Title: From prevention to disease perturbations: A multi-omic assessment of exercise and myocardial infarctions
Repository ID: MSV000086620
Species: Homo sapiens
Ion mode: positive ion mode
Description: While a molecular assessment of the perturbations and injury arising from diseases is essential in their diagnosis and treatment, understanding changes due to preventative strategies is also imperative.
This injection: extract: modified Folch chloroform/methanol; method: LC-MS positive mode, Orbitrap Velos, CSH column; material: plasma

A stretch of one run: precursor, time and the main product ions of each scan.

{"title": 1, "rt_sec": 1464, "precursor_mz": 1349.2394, "x": [750.335, 1058.439, 1085.127, 1099.130, 1113.048, 1187.155, 1231.223, 1259.965, 1261.102, 1263.782, 1290.881, 1298.077, 1302.539, 1304.908, 1313.231, 1316.076, 1331.703, 1335.436], "y": [11, 12, 12, 13, 12, 34, 16, 15, 100, 12, 12, 33, 13, 16, 14, 19, 13, 14]}

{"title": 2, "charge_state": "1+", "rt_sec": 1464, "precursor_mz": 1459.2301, "x": [1235.079, 1236.033, 1248.338, 1249.056, 1250.146, 1264.110, 1323.093, 1324.106, 1336.043, 1337.211, 1338.129, 1353.183, 1354.116, 1411.183, 1412.127, 1425.173, 1426.179, 1428.297], "y": [11, 15, 7, 11, 33, 8, 18, 36, 9, 41, 100, 15, 30, 14, 34, 16, 41, 11]}

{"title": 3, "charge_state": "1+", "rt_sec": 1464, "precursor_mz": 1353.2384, "x": [430.138, 445.031, 951.897, 978.797, 1070.284, 1117.676, 1129.717, 1132.648, 1224.723, 1247.984, 1249.056, 1265.017, 1292.487, 1299.682, 1303.970, 1310.733, 1324.694, 1337.228], "y": [13, 21, 33, 15, 13, 23, 21, 26, 29, 25, 50, 100, 12, 23, 19, 18, 19, 18]}

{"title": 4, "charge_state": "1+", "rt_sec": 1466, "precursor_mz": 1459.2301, "x": [1161.167, 1234.184, 1235.136, 1248.160, 1249.099, 1263.195, 1322.290, 1323.147, 1335.562, 1336.445, 1337.224, 1352.333, 1353.113, 1410.531, 1411.320, 1425.139, 1426.154, 1427.143], "y": [10, 6, 16, 10, 32, 10, 9, 35, 9, 27, 100, 13, 31, 13, 32, 39, 5, 15]}

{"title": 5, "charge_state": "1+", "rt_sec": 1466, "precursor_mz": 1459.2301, "x": [1159.941, 1233.034, 1234.047, 1247.089, 1248.104, 1262.234, 1321.092, 1322.095, 1335.087, 1336.091, 1351.214, 1352.099, 1409.163, 1410.130, 1423.357, 1424.135, 1425.645, 1426.266], "y": [9, 5, 17, 11, 27, 6, 9, 26, 29, 100, 10, 29, 10, 26, 10, 24, 6, 8]}

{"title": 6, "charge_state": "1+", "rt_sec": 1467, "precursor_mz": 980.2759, "x": [147.065, 149.045, 207.032, 221.084, 225.043, 239.095, 266.999, 281.051, 285.009, 299.061, 326.965, 341.017, 344.976, 355.070, 359.028, 400.984, 415.036, 429.088], "y": [29, 51, 27, 82, 37, 16, 20, 100, 19, 44, 15, 96, 11, 75, 41, 17, 41, 20]}

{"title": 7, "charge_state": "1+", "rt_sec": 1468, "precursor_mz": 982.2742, "x": [147.066, 149.045, 207.032, 221.084, 222.085, 225.043, 281.051, 282.051, 283.048, 299.062, 341.017, 342.018, 343.015, 355.070, 356.070, 357.067, 359.028, 415.036], "y": [36, 62, 28, 88, 21, 41, 100, 32, 25, 39, 77, 33, 33, 58, 26, 26, 33, 26]}

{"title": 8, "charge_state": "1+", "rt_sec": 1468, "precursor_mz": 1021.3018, "x": [576.589, 663.620, 697.104, 709.563, 772.860, 825.941, 851.802, 879.813, 893.937, 903.306, 926.288, 935.650, 936.825, 961.572, 1002.399, 1003.319, 1007.625, 1019.737], "y": [21, 16, 27, 29, 24, 24, 25, 20, 23, 23, 29, 17, 37, 19, 17, 29, 26, 100]}

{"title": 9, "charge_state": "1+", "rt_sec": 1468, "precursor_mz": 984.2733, "x": [147.066, 149.045, 221.084, 222.085, 223.081, 225.043, 281.051, 282.051, 283.048, 299.062, 341.018, 342.018, 343.015, 355.070, 356.070, 357.068, 361.026, 417.035], "y": [47, 80, 100, 40, 42, 47, 97, 56, 72, 42, 72, 52, 79, 53, 40, 58, 35, 35]}

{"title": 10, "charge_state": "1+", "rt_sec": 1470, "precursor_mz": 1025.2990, "x": [574.549, 610.238, 663.838, 677.773, 721.605, 768.715, 802.980, 842.757, 881.972, 910.518, 917.449, 937.240, 947.794, 965.375, 992.858, 1007.793, 1011.035, 1013.972], "y": [52, 47, 41, 53, 59, 47, 100, 60, 39, 74, 40, 79, 72, 41, 49, 39, 52, 56]}

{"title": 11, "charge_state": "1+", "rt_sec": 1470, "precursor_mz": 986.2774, "x": [147.066, 149.045, 221.085, 222.085, 223.081, 225.043, 281.051, 282.052, 283.049, 284.049, 301.059, 341.018, 342.018, 343.016, 344.016, 357.068, 358.068, 361.026], "y": [50, 88, 94, 51, 67, 44, 83, 63, 96, 41, 39, 47, 48, 100, 53, 66, 44, 39]}

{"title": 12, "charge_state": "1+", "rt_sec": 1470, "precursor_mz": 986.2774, "x": [281.109, 282.108, 283.086, 284.062, 343.052, 356.111, 357.080, 358.065, 429.132, 430.139, 431.094, 432.072, 433.061, 504.159, 505.151, 506.116, 507.087, 508.066], "y": [57, 46, 68, 30, 32, 30, 45, 29, 38, 51, 100, 84, 50, 37, 71, 75, 56, 28]}

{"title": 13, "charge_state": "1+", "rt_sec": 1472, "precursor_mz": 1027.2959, "x": [267.027, 281.084, 299.063, 341.043, 355.138, 415.009, 429.111, 430.288, 489.056, 503.013, 910.632, 911.585, 937.799, 938.986, 971.569, 982.987, 991.863, 994.115], "y": [35, 100, 25, 26, 76, 68, 51, 26, 25, 45, 25, 29, 28, 67, 39, 31, 35, 36]}

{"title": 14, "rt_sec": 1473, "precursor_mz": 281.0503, "x": [149.099, 150.088, 150.897, 157.177, 166.029, 168.167, 196.878, 206.121, 207.161, 210.185, 221.059, 240.006, 248.754, 253.167, 254.962, 265.127, 267.070, 271.097], "y": [17, 16, 9, 5, 4, 6, 5, 30, 100, 6, 8, 4, 6, 4, 8, 16, 28, 4]}

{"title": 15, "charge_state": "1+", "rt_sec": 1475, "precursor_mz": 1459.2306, "x": [1161.029, 1175.197, 1235.214, 1248.208, 1249.104, 1263.122, 1322.234, 1323.124, 1335.115, 1336.524, 1337.187, 1352.321, 1353.116, 1410.272, 1411.187, 1424.536, 1425.251, 1427.151], "y": [6, 6, 9, 12, 34, 15, 7, 17, 5, 62, 100, 8, 23, 10, 24, 26, 38, 12]}

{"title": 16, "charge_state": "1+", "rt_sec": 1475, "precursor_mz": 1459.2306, "x": [1160.105, 1234.183, 1247.181, 1248.112, 1262.127, 1321.127, 1322.098, 1335.246, 1336.177, 1351.520, 1352.207, 1409.231, 1410.255, 1423.531, 1424.337, 1425.540, 1426.267, 1442.320], "y": [5, 6, 10, 33, 15, 6, 29, 30, 100, 9, 25, 8, 19, 21, 40, 5, 11, 5]}

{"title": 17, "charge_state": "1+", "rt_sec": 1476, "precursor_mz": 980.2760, "x": [147.066, 149.045, 207.032, 221.084, 225.043, 239.095, 266.999, 281.051, 285.010, 299.062, 326.966, 341.018, 344.976, 355.070, 359.028, 400.985, 415.036, 429.088], "y": [27, 47, 23, 79, 33, 14, 18, 100, 18, 41, 14, 92, 10, 69, 37, 16, 36, 19]}

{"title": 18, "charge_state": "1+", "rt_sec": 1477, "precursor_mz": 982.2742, "x": [147.065, 149.045, 207.032, 221.084, 222.085, 225.043, 281.051, 282.051, 283.048, 299.061, 341.017, 342.018, 343.016, 355.070, 356.070, 357.067, 359.028, 415.036], "y": [34, 57, 29, 84, 18, 38, 100, 29, 18, 41, 78, 37, 27, 59, 28, 17, 29, 24]}

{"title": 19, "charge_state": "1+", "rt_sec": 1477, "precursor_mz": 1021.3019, "x": [282.174, 308.384, 310.372, 430.362, 677.514, 716.613, 862.860, 902.745, 905.853, 935.035, 935.812, 947.964, 960.693, 961.841, 963.074, 979.894, 985.643, 1002.588], "y": [33, 28, 100, 40, 24, 63, 20, 55, 56, 26, 26, 26, 31, 48, 63, 20, 26, 25]}

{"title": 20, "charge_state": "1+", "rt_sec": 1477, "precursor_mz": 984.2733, "x": [147.066, 149.045, 221.084, 222.085, 223.081, 225.043, 281.051, 282.051, 283.048, 299.062, 341.018, 342.018, 343.016, 355.070, 356.070, 357.068, 359.028, 417.034], "y": [48, 87, 100, 32, 41, 39, 91, 63, 61, 34, 73, 54, 62, 51, 34, 52, 31, 31]}

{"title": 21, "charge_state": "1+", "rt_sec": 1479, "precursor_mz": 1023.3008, "x": [418.174, 564.233, 583.706, 835.643, 838.027, 853.651, 902.799, 903.850, 904.770, 962.603, 964.846, 965.828, 979.789, 987.142, 987.978, 1004.681, 1005.675, 1007.036], "y": [26, 35, 24, 41, 19, 28, 43, 28, 22, 21, 30, 25, 31, 23, 100, 53, 76, 24]}

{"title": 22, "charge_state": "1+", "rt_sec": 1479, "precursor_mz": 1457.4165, "x": [326.066, 342.260, 355.136, 357.187, 429.089, 431.082, 503.099, 1247.023, 1261.140, 1321.073, 1334.925, 1351.120, 1407.870, 1408.721, 1409.400, 1422.644, 1423.362, 1425.126], "y": [6, 7, 10, 9, 14, 9, 11, 25, 10, 20, 100, 38, 10, 46, 48, 20, 35, 11]}

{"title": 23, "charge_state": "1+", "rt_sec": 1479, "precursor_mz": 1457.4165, "x": [325.220, 341.049, 342.004, 355.208, 356.106, 429.132, 430.101, 502.970, 503.892, 577.129, 1368.956, 1391.119, 1392.166, 1406.561, 1407.609, 1408.421, 1421.808, 1422.582], "y": [7, 21, 10, 60, 10, 71, 25, 23, 19, 14, 10, 10, 13, 40, 85, 100, 35, 21]}

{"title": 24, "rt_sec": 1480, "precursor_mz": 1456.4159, "x": [324.896, 341.012, 355.045, 358.993, 428.993, 503.100, 520.439, 577.144, 1279.794, 1367.887, 1380.518, 1390.547, 1405.572, 1406.392, 1407.155, 1420.653, 1421.460, 1436.990], "y": [12, 13, 54, 8, 73, 38, 6, 6, 8, 18, 4, 5, 24, 36, 100, 13, 30, 5]}

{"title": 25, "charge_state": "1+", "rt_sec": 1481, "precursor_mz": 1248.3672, "x": [978.279, 1040.151, 1127.471, 1128.216, 1200.231, 1215.639, 1216.298, 1232.226], "y": [7, 6, 4, 12, 100, 10, 27, 8]}

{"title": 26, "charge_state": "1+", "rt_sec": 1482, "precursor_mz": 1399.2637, "x": [1101.145, 1115.168, 1175.127, 1187.394, 1188.466, 1189.144, 1203.078, 1263.130, 1275.242, 1276.272, 1277.112, 1292.272, 1293.141, 1349.939, 1351.152, 1365.078, 1366.909], "y": [8, 4, 9, 7, 12, 31, 5, 14, 5, 21, 100, 5, 30, 4, 15, 22, 6]}

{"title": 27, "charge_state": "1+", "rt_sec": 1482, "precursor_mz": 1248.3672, "x": [977.163, 1039.048, 1127.063, 1199.180, 1215.078, 1231.125], "y": [9, 6, 15, 100, 33, 7]}

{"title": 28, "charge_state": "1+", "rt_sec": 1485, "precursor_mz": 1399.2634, "x": [1099.257, 1100.079, 1114.198, 1173.078, 1174.169, 1187.057, 1188.156, 1262.102, 1274.571, 1275.340, 1276.160, 1291.104, 1292.132, 1310.959, 1349.617, 1350.255, 1364.037, 1366.187], "y": [5, 11, 7, 5, 10, 7, 36, 20, 6, 23, 100, 7, 31, 5, 5, 21, 24, 8]}

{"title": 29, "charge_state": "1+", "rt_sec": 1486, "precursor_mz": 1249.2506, "x": [1042.232, 1056.254, 1129.341, 1130.195, 1144.263, 1201.762, 1202.409, 1217.584, 1218.283, 1234.189], "y": [12, 10, 13, 31, 9, 8, 18, 23, 100, 22]}

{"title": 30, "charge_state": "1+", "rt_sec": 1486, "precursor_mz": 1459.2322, "x": [1160.271, 1248.181, 1249.081, 1262.591, 1322.875, 1335.044, 1336.272, 1337.102, 1353.053, 1371.980, 1400.008, 1411.236, 1425.129, 1426.925], "y": [4, 14, 13, 5, 4, 9, 21, 100, 25, 7, 4, 7, 24, 8]}

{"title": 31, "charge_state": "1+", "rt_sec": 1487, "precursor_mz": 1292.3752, "x": [267.055, 281.068, 324.977, 341.117, 354.996, 356.269, 371.065, 372.088, 429.069, 430.110, 445.159, 446.065, 503.176, 519.139, 1189.265, 1204.810, 1275.220, 1277.265], "y": [13, 16, 21, 35, 100, 17, 85, 28, 81, 38, 61, 46, 28, 20, 13, 16, 18, 28]}

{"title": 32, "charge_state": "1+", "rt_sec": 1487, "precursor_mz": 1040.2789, "x": [147.066, 149.045, 207.032, 221.084, 225.043, 239.095, 266.999, 281.051, 285.009, 299.062, 326.966, 341.018, 342.019, 355.070, 356.070, 359.028, 400.984, 415.037], "y": [33, 51, 26, 88, 37, 19, 30, 100, 27, 41, 14, 74, 13, 95, 18, 35, 22, 29]}

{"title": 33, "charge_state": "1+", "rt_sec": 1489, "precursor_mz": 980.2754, "x": [147.065, 149.045, 207.032, 221.084, 225.043, 239.095, 266.999, 281.051, 285.009, 299.061, 326.966, 341.017, 344.977, 355.070, 359.028, 400.984, 415.037, 429.088], "y": [28, 46, 23, 73, 32, 15, 15, 100, 16, 40, 14, 82, 10, 65, 36, 16, 32, 18]}

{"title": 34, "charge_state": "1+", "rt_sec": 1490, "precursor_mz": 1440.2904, "x": [775.801, 1071.586, 1093.403, 1161.122, 1219.108, 1247.841, 1249.244, 1337.177, 1352.992, 1355.948, 1379.677, 1381.371, 1382.884, 1387.723, 1399.903, 1410.364, 1422.235, 1423.257], "y": [10, 12, 11, 20, 18, 12, 13, 11, 100, 21, 13, 21, 13, 11, 13, 9, 23, 19]}

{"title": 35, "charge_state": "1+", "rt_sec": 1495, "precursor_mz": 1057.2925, "x": [266.976, 281.053, 282.059, 283.051, 341.050, 355.091, 356.072, 357.092, 358.139, 429.091, 430.124, 431.101, 432.136, 503.073, 504.165, 505.161, 506.210, 1040.188], "y": [24, 51, 35, 18, 20, 100, 88, 70, 20, 39, 40, 37, 21, 27, 45, 31, 22, 28]}

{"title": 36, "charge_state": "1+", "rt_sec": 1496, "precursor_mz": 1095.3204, "x": [487.374, 703.596, 814.735, 868.439, 1041.548, 1054.706, 1060.497, 1063.539, 1069.638, 1071.495, 1075.750, 1077.036, 1082.586, 1086.408], "y": [21, 51, 45, 98, 49, 100, 35, 75, 90, 58, 22, 66, 29, 37]}

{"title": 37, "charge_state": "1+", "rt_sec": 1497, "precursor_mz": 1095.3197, "x": [293.220, 402.259, 428.448, 430.301, 797.130, 813.837, 983.118, 1042.974, 1047.745, 1059.116, 1062.475, 1065.751, 1068.625, 1069.648, 1071.551, 1075.085, 1077.681, 1084.632], "y": [16, 55, 88, 25, 53, 38, 79, 69, 29, 100, 40, 35, 82, 74, 77, 34, 70, 35]}

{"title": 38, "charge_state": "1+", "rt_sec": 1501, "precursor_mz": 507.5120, "x": [415.425, 433.440, 453.440], "y": [5, 19, 100]}

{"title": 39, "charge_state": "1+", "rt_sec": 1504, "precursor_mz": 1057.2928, "x": [281.131, 282.090, 283.004, 341.035, 342.019, 343.087, 355.036, 356.099, 357.113, 358.117, 429.123, 430.088, 431.127, 432.155, 503.201, 504.114, 505.163, 1040.204], "y": [52, 38, 18, 20, 17, 21, 100, 64, 51, 21, 25, 41, 44, 24, 29, 33, 31, 34]}

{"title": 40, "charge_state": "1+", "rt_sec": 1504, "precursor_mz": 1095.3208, "x": [460.255, 711.748, 899.085, 965.828, 1021.340, 1037.733, 1044.503, 1057.141, 1058.755, 1059.425, 1064.836, 1066.979, 1074.900, 1077.853, 1079.373, 1082.932, 1088.488, 1089.106], "y": [67, 16, 17, 27, 35, 44, 43, 12, 20, 23, 24, 14, 39, 20, 77, 100, 41, 39]}

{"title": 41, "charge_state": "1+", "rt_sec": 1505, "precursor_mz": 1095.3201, "x": [721.426, 750.533, 937.850, 979.007, 1041.755, 1043.958, 1061.008, 1062.664, 1064.553, 1067.632, 1069.459, 1072.352, 1074.920, 1075.822, 1076.735, 1077.722, 1078.699, 1089.682], "y": [21, 39, 21, 25, 27, 22, 19, 31, 27, 42, 49, 24, 34, 100, 63, 93, 73, 34]}

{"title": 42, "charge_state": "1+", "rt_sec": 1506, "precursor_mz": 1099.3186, "x": [502.398, 789.775, 849.834, 857.847, 937.051, 1011.122, 1038.987, 1039.612, 1056.250, 1056.943, 1060.850, 1064.086, 1065.868, 1070.842, 1075.072, 1075.970, 1077.013, 1081.931], "y": [16, 17, 14, 40, 21, 100, 45, 26, 27, 16, 18, 17, 33, 16, 14, 70, 77, 15]}

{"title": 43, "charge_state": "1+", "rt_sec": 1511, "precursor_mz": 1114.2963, "x": [113.942, 123.890, 221.086, 235.914, 260.249, 281.050, 288.361, 341.018, 355.064, 447.926, 458.722, 514.586, 536.126, 638.503, 780.455, 806.135, 1086.534, 1103.502], "y": [48, 46, 64, 46, 62, 65, 51, 100, 80, 48, 54, 50, 54, 51, 47, 46, 53, 57]}

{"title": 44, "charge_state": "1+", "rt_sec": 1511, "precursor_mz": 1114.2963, "x": [267.079, 268.092, 281.019, 282.067, 298.966, 325.063, 341.010, 342.077, 355.055, 356.066, 359.118, 429.076, 430.088, 503.121, 504.102, 1056.009, 1074.981, 1076.046], "y": [11, 5, 37, 13, 8, 10, 42, 21, 87, 45, 5, 100, 68, 23, 23, 6, 7, 7]}

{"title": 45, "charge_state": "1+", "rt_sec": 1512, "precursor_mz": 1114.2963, "x": [265.083, 266.936, 281.016, 284.988, 299.015, 325.002, 340.983, 355.062, 358.959, 415.044, 429.047, 503.053, 1054.928], "y": [4, 12, 26, 4, 5, 6, 37, 74, 7, 5, 100, 24, 4]}

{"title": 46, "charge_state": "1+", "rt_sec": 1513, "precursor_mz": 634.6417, "x": [264.328, 265.312, 266.255, 282.285, 283.316, 368.417, 369.402, 603.690, 604.683, 615.722, 616.673], "y": [47, 44, 17, 6, 6, 5, 5, 13, 7, 100, 73]}

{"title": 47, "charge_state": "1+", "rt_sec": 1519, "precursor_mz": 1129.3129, "x": [267.022, 281.043, 283.018, 341.085, 342.059, 343.083, 355.030, 356.073, 357.110, 358.122, 429.026, 430.046, 431.058, 432.135, 503.131, 504.100, 505.184, 1114.259], "y": [14, 37, 18, 30, 27, 22, 100, 63, 57, 18, 91, 89, 85, 30, 25, 23, 21, 27]}

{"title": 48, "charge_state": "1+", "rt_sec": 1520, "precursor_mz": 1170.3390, "x": [766.520, 1110.983, 1118.976, 1128.660, 1131.618, 1141.649, 1150.581, 1156.888], "y": [53, 41, 60, 28, 84, 100, 28, 50]}

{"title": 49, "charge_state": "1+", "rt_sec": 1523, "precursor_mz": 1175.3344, "x": [281.152, 356.172, 568.347, 681.109, 695.461, 771.607, 878.256, 922.639, 1085.432, 1087.020, 1090.100, 1134.057, 1134.939, 1135.705, 1145.941, 1152.686, 1154.638, 1157.164], "y": [60, 32, 36, 25, 42, 39, 51, 26, 31, 100, 70, 41, 88, 56, 46, 30, 53, 72]}

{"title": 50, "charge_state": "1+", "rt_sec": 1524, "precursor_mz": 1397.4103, "x": [1126.430, 1127.300, 1347.647, 1348.543, 1349.300], "y": [4, 9, 12, 36, 100]}

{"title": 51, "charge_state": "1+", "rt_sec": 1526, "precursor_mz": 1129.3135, "x": [267.080, 281.081, 282.157, 283.021, 325.034, 341.028, 342.062, 343.083, 355.048, 356.089, 357.150, 429.049, 430.133, 431.091, 503.105, 504.208, 505.213, 1113.404], "y": [19, 31, 8, 12, 11, 37, 12, 11, 85, 42, 33, 100, 52, 48, 26, 19, 17, 18]}

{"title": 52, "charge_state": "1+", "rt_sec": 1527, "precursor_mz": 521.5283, "x": [429.447, 447.449, 467.450], "y": [5, 21, 100]}

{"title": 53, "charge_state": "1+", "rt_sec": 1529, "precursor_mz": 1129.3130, "x": [251.019, 267.071, 281.021, 282.020, 285.066, 299.132, 325.028, 340.998, 341.971, 355.065, 356.074, 359.021, 429.071, 430.093, 503.041, 504.173, 1096.111, 1112.233], "y": [5, 16, 26, 10, 5, 5, 10, 33, 17, 85, 44, 6, 100, 61, 27, 19, 6, 22]}

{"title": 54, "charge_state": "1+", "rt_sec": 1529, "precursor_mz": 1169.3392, "x": [585.497, 687.792, 754.745, 836.798, 889.620, 992.794, 1084.716, 1110.980, 1123.538, 1135.532, 1143.545, 1147.101, 1153.297, 1154.174, 1155.846, 1159.566, 1160.645, 1163.475], "y": [25, 60, 60, 68, 26, 21, 47, 30, 25, 42, 50, 71, 28, 52, 22, 45, 85, 100]}

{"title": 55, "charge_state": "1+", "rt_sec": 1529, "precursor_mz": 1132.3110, "x": [281.112, 341.043, 343.062, 355.111, 356.158, 357.006, 358.025, 359.111, 429.073, 430.096, 431.105, 432.078, 433.070, 504.136, 505.086, 506.174, 1114.584, 1115.271], "y": [48, 18, 18, 73, 45, 58, 29, 18, 61, 65, 100, 47, 23, 16, 39, 15, 15, 14]}

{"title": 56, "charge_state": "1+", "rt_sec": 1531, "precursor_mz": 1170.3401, "x": [753.592, 809.747, 871.159, 1008.322, 1037.763, 1044.668, 1057.918, 1083.752, 1109.932, 1113.857, 1116.909, 1122.443, 1131.718, 1133.970, 1148.344, 1151.992, 1152.936, 1153.961], "y": [100, 19, 9, 8, 11, 8, 8, 14, 15, 63, 10, 13, 15, 11, 11, 15, 72, 12]}

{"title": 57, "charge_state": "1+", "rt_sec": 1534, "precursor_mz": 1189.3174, "x": [267.000, 280.991, 282.078, 283.090, 325.001, 341.021, 343.120, 355.025, 356.126, 357.105, 429.044, 430.127, 431.040, 503.128, 504.150, 505.176, 1171.894, 1172.805], "y": [13, 51, 23, 14, 15, 34, 14, 73, 30, 24, 100, 49, 52, 47, 24, 16, 20, 13]}

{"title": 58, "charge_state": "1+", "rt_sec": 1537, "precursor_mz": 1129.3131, "x": [123.149, 149.046, 158.050, 165.078, 200.884, 333.814, 358.139, 400.387, 623.275, 642.007, 728.914, 808.151, 818.100, 879.936, 915.013, 958.527, 1042.809, 1112.843], "y": [12, 13, 15, 12, 13, 12, 13, 11, 12, 12, 13, 12, 11, 15, 13, 13, 100, 43]}

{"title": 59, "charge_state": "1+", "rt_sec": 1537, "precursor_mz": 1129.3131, "x": [281.011, 282.038, 341.028, 342.049, 342.968, 355.048, 356.031, 357.043, 358.103, 429.073, 430.078, 431.056, 432.033, 503.096, 505.115, 1042.908, 1112.919, 1114.146], "y": [28, 22, 44, 25, 24, 90, 62, 53, 18, 100, 84, 68, 50, 15, 26, 15, 30, 35]}

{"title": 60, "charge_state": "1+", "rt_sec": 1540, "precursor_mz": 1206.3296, "x": [281.030, 282.064, 283.038, 340.999, 342.041, 343.022, 355.074, 356.064, 357.067, 358.057, 429.094, 430.123, 431.060, 432.044, 503.063, 504.110, 505.120, 506.119], "y": [56, 29, 33, 42, 28, 35, 79, 49, 62, 20, 84, 82, 100, 39, 36, 42, 65, 28]}

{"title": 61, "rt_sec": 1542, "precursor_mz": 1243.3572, "x": [1124.669, 1191.454, 1195.532, 1207.917, 1210.856, 1216.687, 1217.446, 1223.858, 1225.121, 1226.605, 1228.355], "y": [21, 32, 75, 41, 46, 34, 68, 69, 100, 91, 38]}

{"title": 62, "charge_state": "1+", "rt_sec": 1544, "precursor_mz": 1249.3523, "x": [282.016, 356.112, 360.195, 490.154, 711.176, 846.797, 998.619, 1161.045, 1164.611, 1190.715, 1191.638, 1203.651, 1208.018, 1210.446, 1230.883, 1232.219, 1234.712, 1241.938], "y": [100, 53, 41, 44, 42, 83, 36, 90, 32, 40, 60, 71, 36, 26, 47, 87, 47, 35]}

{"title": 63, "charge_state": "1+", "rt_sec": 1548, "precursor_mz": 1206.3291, "x": [280.980, 283.014, 326.977, 341.044, 342.034, 342.991, 355.073, 356.032, 357.026, 429.110, 430.110, 431.036, 432.075, 503.080, 504.139, 505.078, 506.057, 1189.290], "y": [61, 34, 36, 46, 34, 36, 75, 59, 57, 100, 76, 96, 60, 45, 36, 48, 28, 29]}

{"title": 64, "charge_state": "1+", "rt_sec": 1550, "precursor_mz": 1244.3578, "x": [908.174, 911.926, 930.441, 937.090, 1112.937, 1127.139, 1160.189, 1187.380, 1188.796, 1189.842, 1193.355, 1199.878, 1204.199, 1216.223, 1227.019, 1227.994, 1230.516, 1231.648], "y": [29, 29, 48, 41, 31, 34, 43, 42, 86, 45, 74, 31, 100, 97, 61, 72, 34, 27]}

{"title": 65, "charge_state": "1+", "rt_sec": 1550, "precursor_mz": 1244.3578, "x": [917.884, 965.853, 967.007, 1124.613, 1158.704, 1185.685, 1206.443, 1207.570, 1208.471, 1213.111, 1214.123, 1221.787, 1224.874, 1225.972, 1226.872, 1227.749, 1228.451, 1238.529], "y": [21, 19, 28, 12, 15, 52, 14, 17, 47, 16, 14, 12, 20, 100, 80, 12, 15, 17]}

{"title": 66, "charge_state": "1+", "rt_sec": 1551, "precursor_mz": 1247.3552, "x": [330.768, 392.066, 891.007, 951.067, 1043.113, 1047.271, 1162.534, 1187.039, 1188.357, 1189.314, 1190.774, 1204.895, 1207.206, 1207.839, 1210.755, 1213.894, 1219.725, 1232.684], "y": [37, 24, 24, 45, 47, 50, 33, 45, 82, 100, 22, 33, 59, 36, 24, 62, 27, 38]}

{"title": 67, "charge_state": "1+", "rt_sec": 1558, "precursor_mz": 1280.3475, "x": [281.023, 282.096, 283.018, 326.991, 340.961, 342.028, 343.055, 355.028, 356.034, 357.018, 358.047, 429.051, 430.089, 431.058, 432.040, 503.052, 504.080, 505.139], "y": [41, 25, 25, 17, 37, 19, 21, 100, 72, 72, 18, 80, 61, 69, 23, 40, 36, 53]}

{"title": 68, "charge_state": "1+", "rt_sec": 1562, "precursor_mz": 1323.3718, "x": [281.057, 327.087, 355.278, 435.770, 532.308, 672.570, 1027.057, 1173.141, 1237.805, 1266.890, 1276.454, 1279.436, 1280.393, 1290.984, 1292.570, 1293.598, 1304.675, 1311.900], "y": [59, 52, 56, 46, 66, 99, 38, 52, 52, 69, 54, 70, 90, 100, 56, 42, 47, 87]}

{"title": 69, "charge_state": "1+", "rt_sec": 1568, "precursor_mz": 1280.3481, "x": [267.008, 281.095, 324.893, 342.011, 343.063, 355.059, 356.042, 357.145, 358.075, 429.050, 430.051, 431.026, 433.126, 503.160, 504.155, 505.109, 506.041, 1263.278], "y": [19, 65, 20, 27, 20, 96, 62, 67, 19, 89, 63, 100, 26, 23, 48, 57, 24, 22]}

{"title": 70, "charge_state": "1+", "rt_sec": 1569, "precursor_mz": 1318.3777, "x": [995.607, 1034.926, 1189.697, 1259.135, 1261.702, 1262.876, 1267.436, 1271.369, 1275.209, 1277.659, 1280.258, 1280.872, 1283.493, 1292.585, 1293.773, 1297.562, 1301.214, 1301.999], "y": [41, 56, 35, 25, 55, 72, 72, 32, 41, 35, 72, 35, 49, 50, 25, 52, 100, 70]}

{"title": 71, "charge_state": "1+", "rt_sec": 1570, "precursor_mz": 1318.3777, "x": [727.395, 756.384, 911.387, 1098.117, 1217.734, 1232.761, 1235.810, 1256.894, 1259.637, 1260.639, 1267.848, 1280.923, 1283.273, 1298.312, 1299.175, 1300.471, 1301.617, 1304.329], "y": [28, 19, 26, 42, 27, 34, 18, 17, 34, 38, 28, 33, 20, 22, 62, 100, 22, 18]}

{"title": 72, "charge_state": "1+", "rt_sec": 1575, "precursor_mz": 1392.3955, "x": [1031.796, 1112.849, 1136.826, 1298.160, 1308.565, 1328.342, 1329.803, 1334.642, 1339.219, 1341.230, 1349.084, 1356.388, 1358.238, 1374.259, 1375.140, 1375.961, 1376.644, 1384.798], "y": [26, 28, 30, 41, 21, 11, 25, 15, 11, 18, 27, 12, 16, 60, 100, 28, 35, 25]}

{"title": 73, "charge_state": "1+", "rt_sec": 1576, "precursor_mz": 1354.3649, "x": [281.137, 325.077, 327.016, 341.037, 342.081, 343.070, 355.028, 356.028, 357.114, 358.098, 429.131, 430.095, 431.124, 432.188, 503.008, 504.078, 505.096, 506.129], "y": [22, 20, 21, 46, 29, 25, 100, 61, 60, 23, 100, 75, 64, 22, 40, 28, 37, 17]}

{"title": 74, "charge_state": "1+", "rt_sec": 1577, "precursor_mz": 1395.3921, "x": [338.936, 541.225, 1022.143, 1112.667, 1114.957, 1319.630, 1342.517, 1344.749, 1356.587, 1359.573, 1373.345, 1376.060, 1377.155, 1378.490, 1386.563], "y": [16, 9, 8, 32, 11, 26, 37, 8, 16, 36, 25, 100, 21, 12, 18]}
